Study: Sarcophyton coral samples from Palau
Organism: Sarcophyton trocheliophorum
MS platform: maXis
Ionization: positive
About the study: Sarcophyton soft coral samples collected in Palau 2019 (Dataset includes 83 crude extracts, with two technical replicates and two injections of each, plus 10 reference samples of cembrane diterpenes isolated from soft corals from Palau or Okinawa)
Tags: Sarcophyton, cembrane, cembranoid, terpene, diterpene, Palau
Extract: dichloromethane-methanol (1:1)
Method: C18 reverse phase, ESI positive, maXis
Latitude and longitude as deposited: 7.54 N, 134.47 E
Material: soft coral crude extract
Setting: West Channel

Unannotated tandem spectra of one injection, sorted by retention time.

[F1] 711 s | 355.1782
151.090[6]
181.065[8]
197.060[7]
209.060[9]
223.076[9]
247.111[6]
265.090[5]
293.160[5]
294.070[8]
295.137[17]
311.340[6]
339.186[8]
353.165[14]
353.218[7]
355.178[100]

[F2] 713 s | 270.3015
97.068[3]
102.096[7]
132.961[3]
184.184[3]
186.200[43]
187.206[3]
204.044[3]
226.235[18]
227.103[2]
227.238[3]
230.119[3]
254.232[2]
268.143[3]
268.247[5]
270.302[100]

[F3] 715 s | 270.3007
86.068[2]
102.097[5]
114.100[5]
136.026[2]
184.184[4]
186.201[36]
187.204[6]
204.039[3]
226.235[27]
227.241[4]
231.103[2]
268.251[3]
270.302[100]

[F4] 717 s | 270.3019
69.032[3]
85.066[2]
97.072[4]
100.081[3]
102.095[2]
111.084[2]
125.106[2]
158.167[2]
184.188[4]
186.200[41]
187.206[7]
204.044[3]
226.237[19]
227.236[5]
230.124[2]
254.237[3]
268.245[2]
270.302[100]

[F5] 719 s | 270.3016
81.036[3]
83.050[2]
85.068[2]
97.069[2]
102.095[3]
114.099[2]
156.148[3]
184.185[4]
186.201[36]
187.205[2]
204.040[3]
226.237[25]
227.241[3]
254.234[3]
268.250[6]
270.302[100]

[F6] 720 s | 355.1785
71.014[5]
121.036[7]
123.016[6]
187.016[6]
237.090[5]
237.126[5]
310.336[6]
353.139[9]
355.177[100]

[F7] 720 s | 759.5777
183.041[1]
197.061[1]
257.208[1]
311.268[1]
347.172[1]
349.186[1]
423.186[1]
425.196[1]
441.201[1]
469.298[1]
517.209[1]
535.319[3]
647.449[11]
648.448[4]
649.465[1]
697.638[1]
756.587[1]
756.630[1]
757.367[1]
757.496[1]
757.596[5]
759.577[100]

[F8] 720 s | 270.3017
69.033[2]
119.055[3]
156.149[2]
158.162[3]
184.184[3]
186.201[26]
187.204[3]
204.041[2]
226.237[18]
227.240[2]
254.232[2]
268.251[5]
270.301[100]

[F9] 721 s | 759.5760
123.014[1]
147.986[1]
293.164[1]
311.255[1]
329.159[1]
349.192[1]
353.182[1]
388.261[1]
389.264[1]
423.208[1]
427.211[1]
535.322[3]
536.327[1]
647.448[14]
648.450[5]
655.462[1]
689.533[1]
756.594[2]
757.425[1]
757.585[5]
758.026[1]
759.576[100]

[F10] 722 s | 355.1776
89.025[4]
119.055[5]
132.962[6]
163.048[9]
181.066[5]
201.177[4]
209.058[4]
223.079[7]
237.093[5]
295.129[4]
310.334[7]
353.181[15]
355.178[100]

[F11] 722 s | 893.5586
479.265[2]
539.239[100]
540.243[37]
541.242[9]
542.215[2]
542.256[2]
555.225[3]
571.270[2]
583.227[8]
612.262[3]
614.251[3]
615.256[42]
616.259[18]
617.253[3]
618.263[2]
763.523[3]
835.516[3]
889.667[2]
890.624[2]
891.565[3]
891.640[2]
893.559[73]

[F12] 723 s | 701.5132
137.031[1]
226.934[1]
293.123[100]
294.126[16]
295.130[3]
317.160[1]
321.153[1]
699.539[2]
701.513[90]

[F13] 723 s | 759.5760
97.070[1]
129.974[1]
135.084[1]
195.080[1]
235.113[1]
237.093[1]
239.072[2]
255.201[2]
261.118[1]
293.126[1]
349.186[1]
350.188[1]
379.203[1]
535.327[3]
647.448[14]
648.452[8]
649.445[1]
689.493[1]
756.566[2]
756.622[2]
757.585[12]
759.576[100]

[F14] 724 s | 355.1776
123.010[6]
123.052[7]
135.091[7]
155.121[6]
209.063[11]
216.968[5]
223.079[8]
227.010[5]
253.121[5]
272.009[6]
353.151[12]
353.178[14]
355.177[100]

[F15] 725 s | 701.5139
293.123[100]
294.128[14]
295.132[2]
359.288[1]
699.534[2]
699.591[1]
701.512[99]

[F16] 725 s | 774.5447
104.076[12]
120.937[23]
123.013[8]
145.972[7]
163.985[55]
184.053[12]
203.161[5]
207.044[6]
307.285[16]
463.219[24]
464.223[7]
611.542[9]
633.521[40]
634.522[11]
651.528[5]
652.546[5]
731.502[100]
732.504[54]
733.510[14]
771.618[30]
772.574[66]
774.549[84]

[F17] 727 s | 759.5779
97.068[1]
147.988[2]
182.060[1]
184.053[2]
195.079[1]
197.059[2]
226.935[2]
331.176[2]
340.212[2]
349.191[9]
350.195[2]
535.323[3]
647.453[9]
648.455[5]
649.460[1]
689.503[2]
690.513[2]
705.481[1]
756.579[3]
757.376[1]
757.583[11]
759.578[100]

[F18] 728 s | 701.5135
123.014[2]
181.101[2]
195.082[2]
209.057[2]
226.938[2]
237.095[2]
293.124[100]
294.127[19]
295.133[3]
317.162[7]
318.165[3]
323.142[2]
331.177[2]
355.179[2]
361.223[2]
381.179[2]
518.490[3]
698.569[2]
699.337[2]
699.394[3]
699.538[9]
701.513[91]

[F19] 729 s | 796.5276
104.076[2]
124.912[2]
124.973[2]
132.074[2]
167.957[8]
184.052[57]
185.056[5]
185.970[4]
194.983[2]
226.936[1]
349.198[2]
361.267[3]
735.482[2]
737.508[2]
737.545[2]
753.486[2]
793.500[2]
793.607[1]
794.507[2]
794.564[1]
794.659[2]
796.527[100]

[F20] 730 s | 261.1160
133.077[5]
161.072[6]
164.018[3]
171.105[3]
175.061[4]
189.070[9]
218.175[3]
232.115[3]
244.104[4]
245.140[3]
259.119[4]
261.116[100]

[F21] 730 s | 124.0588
64.891[7]
79.018[7]
83.026[28]
94.032[5]
96.047[5]
106.033[6]
107.030[11]
108.032[4]
122.067[9]
124.059[100]

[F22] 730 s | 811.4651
184.053[9]
196.054[2]
200.930[2]
270.974[2]
273.164[1]
329.016[1]
526.324[1]
555.220[10]
556.218[2]
583.252[12]
584.250[3]
585.263[2]
587.460[2]
689.499[2]
755.508[1]
808.519[1]
808.623[2]
808.680[3]
809.450[4]
809.560[2]
809.665[4]
811.464[100]

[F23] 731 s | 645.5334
95.053[3]
121.072[4]
126.004[3]
135.090[3]
256.248[4]
262.238[19]
263.241[3]
264.254[75]
265.257[14]
280.250[36]
281.255[7]
500.480[33]
501.483[12]
502.495[95]
503.499[35]
504.502[6]
518.491[30]
519.494[11]
520.506[100]
521.509[42]
522.514[8]
627.521[5]

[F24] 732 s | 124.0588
62.891[2]
64.887[4]
65.996[2]
79.017[4]
82.032[2]
83.027[36]
84.030[2]
106.034[6]
107.030[11]
108.036[5]
120.051[4]
121.059[2]
122.067[15]
124.059[100]

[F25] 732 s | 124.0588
77.002[2]
80.013[4]
83.026[37]
84.029[3]
106.035[8]
107.031[10]
108.036[5]
109.050[2]
121.062[2]
122.066[15]
124.059[100]

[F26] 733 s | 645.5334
95.053[4]
121.073[3]
126.003[3]
135.089[3]
256.248[4]
262.238[28]
263.241[6]
264.254[75]
265.258[17]
280.250[35]
281.254[7]
500.480[34]
501.484[14]
502.495[93]
503.499[39]
504.500[6]
518.491[40]
519.493[15]
520.506[100]
521.510[35]
522.516[7]
627.523[5]

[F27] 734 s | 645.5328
95.053[3]
97.069[4]
121.073[4]
135.089[3]
256.248[6]
262.238[27]
263.242[6]
264.254[68]
265.257[10]
280.250[34]
281.254[12]
500.479[41]
501.482[16]
502.495[91]
503.497[38]
504.502[6]
518.490[44]
519.493[17]
520.505[100]
521.509[37]
522.514[8]
627.523[5]

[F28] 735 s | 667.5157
129.975[17]
135.089[4]
147.988[100]
148.991[4]
280.248[3]
300.275[3]
502.496[6]
521.508[3]
539.524[5]
540.473[40]
540.532[4]
541.473[13]
542.491[64]
543.494[37]
544.502[4]
558.484[24]
559.483[9]
560.499[65]
561.503[25]
622.026[22]
665.500[31]
667.515[75]

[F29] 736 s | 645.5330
95.054[4]
126.004[6]
256.247[5]
262.237[32]
263.241[7]
264.254[78]
265.257[17]
280.250[44]
281.253[10]
334.301[4]
500.480[53]
501.483[18]
502.495[96]
503.499[39]
504.506[6]
518.491[50]
519.493[17]
520.506[100]
521.509[41]
522.515[9]
625.509[4]
627.521[4]

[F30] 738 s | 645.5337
95.055[5]
121.073[5]
256.249[6]
262.239[39]
263.244[6]
264.255[74]
265.258[18]
280.250[47]
281.256[10]
341.202[4]
500.479[62]
501.483[19]
502.494[96]
503.500[43]
504.505[7]
518.490[62]
519.493[17]
520.505[100]
521.510[43]
522.515[10]
627.524[6]
644.013[4]

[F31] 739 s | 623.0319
214.899[5]
289.931[6]
290.914[5]
331.944[14]
351.952[7]
353.945[4]
393.965[19]
413.968[11]
415.965[14]
455.982[20]
457.980[6]
475.989[20]
477.985[35]
540.005[82]
541.010[10]
558.015[22]
623.032[100]

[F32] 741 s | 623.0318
269.926[4]
287.934[4]
289.931[5]
291.926[4]
331.943[8]
351.951[6]
393.963[15]
395.957[4]
413.970[11]
415.965[9]
455.984[14]
457.979[5]
475.992[18]
477.986[33]
540.004[77]
541.006[10]
558.016[25]
623.032[100]

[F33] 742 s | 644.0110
214.897[30]
230.878[16]
232.913[16]
250.924[28]
262.236[43]
264.254[79]
280.251[35]
318.866[16]
325.206[26]
327.218[15]
339.180[19]
341.194[25]
342.206[16]
500.478[94]
501.484[27]
502.494[90]
503.497[35]
518.491[57]
519.493[21]
520.505[100]
521.513[40]
644.012[35]

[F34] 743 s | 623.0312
269.926[4]
289.929[5]
329.950[4]
331.944[7]
351.951[8]
353.944[5]
393.964[16]
413.972[13]
415.966[9]
455.982[14]
457.980[5]
475.989[15]
477.985[29]
478.981[4]
540.004[84]
541.006[7]
558.016[26]
559.015[4]
623.032[100]

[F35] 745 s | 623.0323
289.930[5]
291.927[3]
311.937[3]
331.944[9]
351.952[6]
353.945[4]
373.959[5]
393.965[18]
413.971[11]
415.967[7]
455.985[14]
457.980[6]
475.990[21]
477.986[31]
478.985[5]
540.004[77]
541.009[11]
558.014[25]
623.031[100]

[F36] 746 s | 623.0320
289.929[4]
331.945[8]
351.952[7]
353.945[4]
393.964[13]
413.969[9]
415.965[8]
455.982[13]
457.978[6]
475.990[16]
477.985[30]
540.004[78]
541.004[7]
558.015[27]
623.031[100]

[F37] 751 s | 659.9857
214.896[8]
230.871[6]
246.846[9]
266.898[14]
296.898[6]
323.188[5]
325.204[7]
327.221[8]
339.177[18]
340.195[10]
341.197[100]
342.201[32]
343.180[10]
343.214[17]
353.210[6]
355.178[32]
356.186[13]
357.147[5]
357.190[21]
359.209[8]
359.245[7]
550.336[5]
